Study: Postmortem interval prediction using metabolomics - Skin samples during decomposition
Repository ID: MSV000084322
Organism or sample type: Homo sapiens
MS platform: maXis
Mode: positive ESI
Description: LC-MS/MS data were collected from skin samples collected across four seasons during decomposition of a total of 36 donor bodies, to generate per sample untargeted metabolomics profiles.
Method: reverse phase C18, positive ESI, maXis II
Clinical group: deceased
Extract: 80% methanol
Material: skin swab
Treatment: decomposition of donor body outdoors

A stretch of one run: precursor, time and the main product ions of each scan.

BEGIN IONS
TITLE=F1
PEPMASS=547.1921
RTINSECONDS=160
233.0735 13
337.1030 100
338.1068 23
481.2609 5
END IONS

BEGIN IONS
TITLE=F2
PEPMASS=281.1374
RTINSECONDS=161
97.0702 6
138.0408 5
143.0005 4
158.0952 5
181.0834 6
181.1232 8
190.0879 5
197.0370 6
205.1296 8
207.0317 7
221.1278 5
233.0567 7
236.0851 5
241.0819 6
249.1131 6
254.0352 7
262.0992 6
263.1065 4
265.1447 16
279.0930 7
279.1379 4
281.1368 100
END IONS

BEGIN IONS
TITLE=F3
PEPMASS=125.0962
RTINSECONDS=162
97.0994 8
102.9710 12
107.0889 12
125.0993 100
END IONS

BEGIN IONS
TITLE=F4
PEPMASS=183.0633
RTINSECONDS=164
99.9485 84
122.1025 90
123.0475 84
125.0589 83
159.9708 100
165.0872 93
165.1158 67
167.0565 51
END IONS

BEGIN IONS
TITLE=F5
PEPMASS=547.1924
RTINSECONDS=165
233.0612 8
233.0805 10
337.1047 100
338.1040 28
400.1355 5
545.2010 22
END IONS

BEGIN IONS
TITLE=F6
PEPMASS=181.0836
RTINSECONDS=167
134.9342 18
151.0357 10
154.0516 17
165.0905 11
181.0829 100
END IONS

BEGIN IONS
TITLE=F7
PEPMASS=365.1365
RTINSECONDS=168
94.0782 1
122.9892 1
165.0836 1
177.0640 1
194.0560 1
205.0814 1
207.0569 1
211.1365 1
223.1371 1
227.0917 1
236.1077 1
243.0859 1
257.1070 1
258.1422 1
265.1454 1
269.0704 1
296.1592 1
332.0996 1
345.2686 1
349.0288 1
349.1721 1
365.1358 100
END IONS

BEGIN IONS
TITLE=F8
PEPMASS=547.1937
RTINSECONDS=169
233.0742 18
234.0823 4
337.1049 100
338.1052 21
339.1112 6
END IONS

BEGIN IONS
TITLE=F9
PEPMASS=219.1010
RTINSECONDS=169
147.1928 13
155.1033 17
160.9935 23
173.0864 24
173.1206 30
179.0013 14
188.9768 6
197.0081 11
198.0180 10
201.0836 10
201.1186 31
203.1308 11
214.9999 10
219.0986 100
END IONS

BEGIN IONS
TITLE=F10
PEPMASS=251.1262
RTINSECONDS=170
91.0242 3
105.0287 3
113.0609 3
117.0748 5
125.0608 7
130.0618 3
132.0824 3
147.0821 3
159.0788 4
175.0485 3
181.0810 3
187.0746 3
188.0725 3
190.1303 4
197.1102 3
200.0755 3
208.0700 3
219.0245 4
234.0497 4
235.0934 3
235.1791 4
251.1240 100
END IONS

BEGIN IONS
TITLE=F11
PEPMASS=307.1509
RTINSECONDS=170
95.0804 10
105.0327 8
165.1124 10
187.0938 8
191.0397 8
197.0128 12
203.0420 9
211.0266 7
233.0721 5
247.1782 11
249.1119 4
259.0707 6
262.0786 8
271.0446 8
287.0521 6
288.2040 5
289.0699 5
289.1397 9
290.1878 6
305.1168 12
305.1649 11
307.1491 100
END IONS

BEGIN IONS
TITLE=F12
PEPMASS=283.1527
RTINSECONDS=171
105.0741 7
107.0880 12
112.0861 9
123.0404 30
157.1152 9
181.0490 10
183.1399 8
195.1036 7
199.9952 8
215.0206 8
217.0272 7
223.0631 8
223.0929 9
225.1142 9
227.1720 7
247.1900 9
263.0939 7
265.1292 16
265.2574 8
281.1155 13
281.1522 13
283.1487 100
END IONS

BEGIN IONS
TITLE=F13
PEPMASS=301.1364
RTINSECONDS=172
86.0987 12
127.0751 5
172.1917 5
177.0507 6
179.0282 5
180.9821 6
181.0526 33
182.0575 5
198.0374 15
204.1140 5
212.0596 7
213.0980 6
213.1343 5
230.1207 5
239.0773 17
256.0691 11
257.0744 6
283.0719 6
285.1925 6
299.1509 7
299.2706 12
301.1349 100
END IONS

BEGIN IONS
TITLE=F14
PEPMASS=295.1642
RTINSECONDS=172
93.0613 2
97.0676 3
97.1008 6
99.0779 4
105.0330 2
109.0652 2
121.0291 2
137.0986 3
139.0260 3
139.0493 17
139.1035 2
155.0312 2
159.0763 3
165.0419 2
179.9684 2
180.0992 2
196.9718 2
203.0974 2
209.0434 3
249.1824 3
275.0898 2
295.1661 100
END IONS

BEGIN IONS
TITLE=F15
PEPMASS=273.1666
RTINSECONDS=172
89.0568 4
106.0382 3
140.0989 3
153.0531 3
169.0838 2
173.1109 5
181.0524 3
181.0722 4
210.1896 3
226.1388 2
228.1997 3
237.1362 3
241.0619 3
241.0881 4
255.1194 4
256.1441 3
268.8817 3
273.1660 100
END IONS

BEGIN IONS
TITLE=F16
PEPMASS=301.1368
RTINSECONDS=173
101.0622 8
112.0509 6
141.0909 7
143.0391 8
165.0204 9
180.0851 7
181.0475 33
185.1454 8
188.0959 11
188.9885 6
192.1174 7
198.0374 20
212.0632 13
222.0872 7
223.1360 7
237.0107 7
239.0803 10
255.0138 7
256.0677 13
257.0759 7
299.1806 8
301.1399 100
END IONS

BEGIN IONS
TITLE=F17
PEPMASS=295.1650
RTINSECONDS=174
97.0236 6
132.1031 4
159.0817 8
163.0698 4
165.0677 4
177.0828 4
193.1114 6
194.0697 5
202.9920 5
203.1012 5
235.1096 6
237.0841 6
253.1250 5
259.0762 4
259.1765 5
261.0480 5
276.1675 6
277.1286 6
277.2214 5
278.1270 5
279.1231 6
295.1631 100
END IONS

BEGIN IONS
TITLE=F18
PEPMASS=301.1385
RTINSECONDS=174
127.0394 9
136.0377 11
145.0830 15
149.0246 16
154.0755 11
159.0890 9
159.1065 12
164.0673 9
171.1016 15
179.0058 18
188.0689 15
198.0432 34
201.0993 18
213.0842 9
226.0601 18
237.0913 9
238.0386 13
239.0722 14
253.1514 12
256.0726 9
277.0314 10
301.1382 100
END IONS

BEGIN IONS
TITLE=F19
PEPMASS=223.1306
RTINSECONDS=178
95.0358 4
100.0776 1
111.0671 4
145.1028 4
159.1186 3
163.1089 3
164.0824 1
164.1158 2
165.0921 4
180.1538 3
190.0206 3
195.1325 2
205.0759 3
207.1403 4
215.0284 3
223.1321 100
END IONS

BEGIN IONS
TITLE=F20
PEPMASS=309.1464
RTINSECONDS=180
95.0455 10
105.0288 13
109.0684 13
139.0573 12
156.0589 14
181.0534 14
208.1332 10
213.1315 10
245.1297 11
247.1603 11
249.0459 11
251.0930 11
251.1258 10
271.1635 15
275.0772 10
285.0648 11
287.1059 11
291.1300 15
305.0984 10
307.1049 11
307.1504 34
309.1433 100
END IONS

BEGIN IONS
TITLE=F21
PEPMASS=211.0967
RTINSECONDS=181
105.0315 44
124.0788 6
140.0361 6
149.0625 72
150.0374 6
150.0654 9
164.1454 4
170.0848 8
171.0728 7
192.1537 9
195.1080 8
211.0938 100
END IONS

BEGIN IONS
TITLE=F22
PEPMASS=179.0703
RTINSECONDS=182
107.0695 16
107.0874 16
147.0471 15
151.0263 13
161.0375 12
161.0673 11
163.1161 18
163.1299 27
179.0681 100
END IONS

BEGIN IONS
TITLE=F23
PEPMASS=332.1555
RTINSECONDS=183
107.0485 6
149.0605 100
150.0626 12
157.0516 6
181.0535 6
183.0700 5
185.0267 6
187.1122 10
192.0082 6
194.1539 7
197.1173 9
207.1088 6
215.0863 8
238.0871 10
238.8066 6
271.0519 10
278.1466 7
295.1909 6
312.1262 5
315.1154 6
322.1562 8
330.2259 7
END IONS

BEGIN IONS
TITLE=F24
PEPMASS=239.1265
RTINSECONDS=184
95.0524 15
99.0432 19
105.0370 14
109.0706 13
113.0664 24
133.0964 16
139.1081 10
159.1025 8
163.0782 100
164.0708 16
164.0871 13
168.0673 22
179.0874 16
180.1398 7
197.1081 12
211.1601 8
221.1482 11
223.0500 23
223.1272 18
END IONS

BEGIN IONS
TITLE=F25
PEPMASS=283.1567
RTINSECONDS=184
95.0779 18
97.0576 22
99.0446 30
109.0637 18
129.0755 18
129.0904 21
145.0945 18
149.0462 17
167.1107 17
171.0563 25
177.1449 24
183.1080 16
199.1762 22
203.0305 17
207.0986 17
247.2591 21
251.1192 23
259.2070 18
261.0465 40
265.2618 21
266.1527 19
283.1571 100
END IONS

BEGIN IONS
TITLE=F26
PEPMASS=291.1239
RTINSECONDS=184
137.0187 8
165.0707 7
179.0318 10
179.1177 8
211.1498 9
227.0699 9
235.1429 5
245.0696 7
256.1053 8
261.0432 4
263.0758 2
268.0425 5
269.0708 3
273.1705 14
275.1607 4
288.2774 4
291.1234 100
END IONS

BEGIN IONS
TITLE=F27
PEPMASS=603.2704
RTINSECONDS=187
181.0534 13
187.0417 7
209.0516 7
227.0587 13
245.0728 19
246.0774 6
255.0828 13
259.0979 7
263.0213 8
263.0779 40
263.1178 8
265.1425 7
289.1071 6
291.1168 9
307.1509 18
337.1100 24
365.0799 12
365.1303 25
366.1400 9
415.1631 100
416.1669 22
417.1330 8
END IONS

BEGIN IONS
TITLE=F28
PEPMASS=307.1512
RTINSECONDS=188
127.0324 3
146.8986 3
163.0391 3
187.0585 3
205.0778 3
229.0430 3
238.0466 3
241.1250 2
253.0719 3
254.1221 4
263.1479 3
265.0507 2
270.1363 3
271.1865 4
272.1243 2
285.0685 2
289.1163 3
289.1416 5
291.1193 5
305.1113 5
305.1327 4
307.1514 100
END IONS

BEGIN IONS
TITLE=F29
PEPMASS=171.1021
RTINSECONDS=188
91.0594 38
97.0855 31
97.1091 26
98.1035 28
125.0673 36
125.0932 65
126.0420 7
126.1038 32
135.0856 34
143.0952 33
153.0954 84
153.1219 35
171.1059 100
END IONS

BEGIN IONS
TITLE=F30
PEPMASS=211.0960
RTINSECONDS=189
75.0302 7
95.0503 6
98.9845 30
105.0363 36
105.0624 6
106.0462 8
109.0652 6
149.0591 100
150.0506 18
155.0526 6
163.0780 6
165.9883 8
193.1224 6
197.0021 7
END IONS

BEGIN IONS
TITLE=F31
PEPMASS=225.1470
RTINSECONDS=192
105.0396 6
113.0631 5
123.0364 3
139.1050 3
139.1191 4
155.9725 3
163.1149 6
175.0370 11
183.0169 5
189.0732 6
189.0995 7
189.1195 6
191.0959 5
191.1304 4
207.0461 4
207.0941 7
207.1373 5
209.1264 10
209.1567 7
212.9984 4
223.0769 9
225.1440 100
END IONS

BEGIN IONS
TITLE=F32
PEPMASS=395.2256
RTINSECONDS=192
89.0639 53
133.0796 72
151.1145 37
167.0350 46
177.1138 86
183.1058 39
185.0998 38
198.0466 38
209.1112 41
217.0916 64
233.0736 99
234.0925 57
241.0777 36
249.0911 62
283.1485 66
303.1356 57
317.1164 38
371.1881 40
384.7299 37
393.1083 39
393.1883 100
393.2381 40
END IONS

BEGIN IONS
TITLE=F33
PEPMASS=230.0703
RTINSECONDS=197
105.0327 100
106.0050 8
106.0360 9
128.0863 7
145.0092 8
149.0061 7
149.0582 36
150.0615 44
160.9902 55
161.9904 10
163.0332 10
179.0052 37
196.9713 8
197.0117 50
198.0120 7
208.0569 8
212.1047 31
215.0214 68
216.0198 9
220.0289 8
225.0684 11
230.0706 51
END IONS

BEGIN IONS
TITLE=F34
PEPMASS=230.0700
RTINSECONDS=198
105.0412 44
129.0937 39
149.0599 100
151.0447 33
155.0914 22
160.9916 64
173.1143 25
178.9938 80
184.1504 27
193.0785 33
193.1162 22
197.0059 52
198.0121 26
199.0400 28
207.0474 32
211.0884 22
213.1066 23
213.1515 20
214.9870 22
215.0203 56
223.0318 23
225.0359 27
END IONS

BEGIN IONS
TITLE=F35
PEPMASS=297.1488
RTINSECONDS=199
99.0787 17
107.0469 20
119.0544 11
131.0487 24
133.0650 94
143.0815 11
147.0828 14
149.0969 12
171.0674 14
175.1167 14
177.0956 53
199.0656 12
200.0739 12
211.0775 33
225.0954 24
237.0968 42
238.0861 17
255.0933 16
279.1367 100
280.1456 37
281.1470 16
283.0266 11
END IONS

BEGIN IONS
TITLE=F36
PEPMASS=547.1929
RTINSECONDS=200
233.0820 16
337.1046 100
338.1072 22
END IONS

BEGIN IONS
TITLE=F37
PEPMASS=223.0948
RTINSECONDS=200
105.0299 89
125.0200 75
149.0967 75
162.0879 85
165.0882 41
179.0925 61
183.0283 63
207.1324 100
END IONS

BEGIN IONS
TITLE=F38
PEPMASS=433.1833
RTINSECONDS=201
121.0664 6
121.1021 9
153.0880 8
168.0803 6
191.1138 6
209.0918 8
221.1159 6
223.0908 7
223.1291 12
224.1374 16
225.1572 8
231.1040 9
232.9855 8
233.0764 100
234.0850 14
251.0497 6
271.1212 7
298.1167 6
322.0373 7
342.1215 7
414.2282 6
415.1388 14
END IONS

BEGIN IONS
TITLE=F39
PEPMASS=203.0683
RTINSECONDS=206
87.0202 74
100.0798 48
160.9920 72
175.0758 75
176.9637 86
188.0514 75
197.0063 100
END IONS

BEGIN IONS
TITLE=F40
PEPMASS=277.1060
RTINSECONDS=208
163.1080 5
175.0354 7
201.1436 3
203.1119 4
225.0023 5
226.1212 7
231.0780 5
258.1017 6
259.1784 4
271.0381 3
277.1075 100
END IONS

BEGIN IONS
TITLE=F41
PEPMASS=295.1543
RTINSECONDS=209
105.0273 11
107.0609 8
135.0941 14
159.1090 10
167.1373 7
175.0604 11
177.1292 9
185.1267 7
195.1012 11
195.1396 9
205.1264 13
221.0882 11
235.1290 9
260.1519 7
275.1611 7
276.2112 8
285.0474 8
285.1610 7
291.0313 11
293.0960 7
293.1319 11
295.1529 100
END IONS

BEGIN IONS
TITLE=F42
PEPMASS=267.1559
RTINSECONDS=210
109.1000 5
135.0800 5
161.0351 3
181.0095 5
192.9993 7
193.0596 3
195.0800 4
197.0360 4
215.0117 6
226.0269 5
247.2300 7
249.0873 5
249.1422 11
249.1789 7
250.0868 4
263.0897 7
265.1136 6
267.1558 100
END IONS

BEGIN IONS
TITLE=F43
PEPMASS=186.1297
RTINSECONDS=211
93.0602 41
97.0713 70
98.0738 67
105.0364 62
111.1080 25
113.0606 73
123.1171 18
130.1241 68
139.1055 100
149.1301 68
163.0224 57
163.1163 75
164.1025 51
164.1197 51
167.0721 72
169.1288 44
END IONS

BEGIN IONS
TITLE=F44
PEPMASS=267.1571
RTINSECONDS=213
87.0070 7
175.1087 7
191.1000 4
193.0716 6
194.1894 3
196.0836 6
198.0558 5
203.1320 5
214.9972 4
231.1282 4
238.0643 4
245.0615 3
248.0754 6
249.1123 13
249.1448 6
250.1162 6
251.0743 9
251.1697 8
261.1082 9
265.1516 5
265.2464 7
267.1541 100
END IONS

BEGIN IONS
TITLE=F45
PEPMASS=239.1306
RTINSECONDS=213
105.0301 37
106.0415 20
113.0041 15
117.0928 21
127.0431 13
136.0088 19
163.0344 11
163.0723 100
164.0800 33
179.0119 10
181.1156 7
191.0977 12
195.2146 5
197.1125 17
202.0596 14
209.0807 11
209.1143 12
211.1695 8
220.0446 5
221.1421 7
221.1896 6
END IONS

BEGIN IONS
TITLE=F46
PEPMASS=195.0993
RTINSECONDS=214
123.1114 3
135.0946 8
137.0990 7
167.0219 5
177.1028 3
177.1288 10
177.1600 9
195.0989 100
END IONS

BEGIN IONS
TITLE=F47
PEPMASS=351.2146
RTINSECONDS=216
85.0628 9
147.0496 12
173.0585 10
175.1633 14
193.0771 11
196.9771 11
203.1338 10
205.1214 9
209.1178 10
224.1076 11
249.1287 8
257.1539 11
268.0215 10
273.1456 11
281.1888 8
303.1906 9
307.1612 13
334.1526 9
335.2781 11
349.0851 9
349.1317 17
349.2031 100
END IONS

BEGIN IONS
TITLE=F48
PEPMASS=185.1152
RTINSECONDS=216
99.0422 7
99.0602 6
105.0347 6
109.0949 6
125.0931 3
128.1074 2
129.0152 5
132.9741 7
145.1135 4
156.9721 3
159.9406 7
163.0159 7
163.1166 22
176.9870 4
183.0416 9
185.1135 100
END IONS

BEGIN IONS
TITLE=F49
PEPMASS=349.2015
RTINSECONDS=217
147.1186 8
153.0817 8
163.0723 6
177.1241 5
178.9983 6
183.0591 5
203.0141 6
206.0801 6
207.0580 5
208.0572 5
219.1401 5
251.1234 4
255.0507 3
274.0735 6
289.1389 5
297.1851 4
312.2323 5
333.1920 4
333.2393 4
347.1779 8
347.2392 3
349.1970 100
END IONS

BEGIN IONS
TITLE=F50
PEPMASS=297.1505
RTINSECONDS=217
107.0494 13
119.0517 20
131.0469 19
159.1252 15
197.1178 13
201.0952 14
209.0474 12
211.0794 35
219.0976 15
221.0731 12
225.0492 11
225.0916 56
226.0982 15
227.1141 12
250.1225 14
252.9018 13
277.1360 18
279.1488 21
281.0479 12
281.1666 15
295.1852 18
297.1526 100
END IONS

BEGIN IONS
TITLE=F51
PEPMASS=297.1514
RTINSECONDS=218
105.0122 34
107.0491 88
121.0605 64
133.0621 50
139.0314 34
149.0613 32
159.1123 40
183.0848 31
197.0602 33
213.0862 35
225.0934 100
226.0430 32
227.1103 34
237.1084 45
247.0812 34
279.1193 45
279.1929 40
279.2434 34
281.1444 53
288.1458 32
295.1062 47
295.1367 62
END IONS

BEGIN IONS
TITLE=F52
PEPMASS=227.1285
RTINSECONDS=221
91.0527 8
97.0310 7
105.0342 6
127.1141 10
128.0825 6
135.1175 10
148.1274 5
149.0552 7
151.0655 8
151.1039 3
163.0965 9
191.1251 7
191.1477 6
192.1458 6
199.1368 5
209.0946 8
209.1627 4
210.1314 5
211.0775 16
211.1015 8
211.1291 8
227.1312 100
END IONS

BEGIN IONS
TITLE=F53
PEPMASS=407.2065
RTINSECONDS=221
97.0674 8
147.0897 12
155.0903 11
198.1835 11
217.0583 8
220.0467 8
233.0504 12
233.0887 17
246.1047 8
252.0495 10
267.0706 9
278.1310 8
286.2111 9
309.1631 8
310.0862 9
311.2350 10
337.1418 9
356.0614 9
375.1384 8
387.1706 8
405.1864 24
407.2079 100
END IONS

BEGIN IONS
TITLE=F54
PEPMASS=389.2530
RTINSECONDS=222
183.0318 4
195.0586 4
213.1755 4
217.0828 5
227.1285 6
232.0897 5
233.0500 3
235.0784 5
245.0877 5
246.1976 4
263.9518 3
279.0713 4
288.1047 4
308.1024 4
319.0813 5
337.0981 7
339.0998 4
351.1205 7
352.1320 4
369.1160 10
369.1413 8
389.2527 100
END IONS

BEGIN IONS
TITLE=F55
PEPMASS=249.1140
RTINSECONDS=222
165.0878 45
173.1140 13
174.0591 59
177.0616 100
209.0278 81
230.1205 69
233.1348 74
233.1587 44
245.1449 57
END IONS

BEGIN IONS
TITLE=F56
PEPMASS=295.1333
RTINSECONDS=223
95.0485 19
111.0786 17
131.0355 18
133.0905 24
135.1215 28
137.0986 17
149.0649 41
199.0328 19
199.0876 22
211.0793 31
222.1653 18
235.0818 26
235.1048 20
237.0918 80
253.0901 48
259.1045 51
262.0857 20
262.1068 18
267.0445 18
276.1756 23
277.1252 100
277.2139 20
END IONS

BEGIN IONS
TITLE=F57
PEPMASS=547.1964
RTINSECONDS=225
233.0817 16
335.1857 8
337.1033 100
338.0626 5
338.1092 21
END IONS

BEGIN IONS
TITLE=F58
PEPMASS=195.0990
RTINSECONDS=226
105.0335 15
115.9978 7
120.0643 10
133.0890 9
133.1055 13
135.1176 11
150.0669 9
152.1304 14
177.1267 11
192.0156 9
195.0963 100
END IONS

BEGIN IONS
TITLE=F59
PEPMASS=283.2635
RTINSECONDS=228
86.0973 54
97.0667 54
105.0335 38
113.0944 36
121.0934 42
125.0958 36
153.1174 37
171.1412 52
173.1115 39
181.1674 39
197.1127 38
198.0405 100
205.1142 34
213.1828 36
223.0709 51
223.2556 41
239.0960 40
249.1494 42
251.1613 39
265.1528 47
265.2434 34
267.1589 63
END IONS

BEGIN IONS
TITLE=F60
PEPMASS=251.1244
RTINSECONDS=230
81.0744 96
97.0588 14
165.0946 52
165.1711 50
191.0931 71
209.0815 100
209.1666 29
215.1038 41
227.0589 41
235.1720 77
247.0596 45
248.9383 23
END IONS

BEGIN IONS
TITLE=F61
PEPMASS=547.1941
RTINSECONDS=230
233.0780 18
335.1839 9
337.0222 4
337.1033 100
338.1107 23
END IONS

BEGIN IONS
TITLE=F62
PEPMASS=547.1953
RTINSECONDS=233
233.0779 19
234.0823 4
337.1060 100
338.1064 20
END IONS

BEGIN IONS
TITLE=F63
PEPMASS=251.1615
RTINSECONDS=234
97.0978 6
111.0680 6
169.0869 8
210.0777 8
233.1455 4
235.1576 5
251.1651 100
END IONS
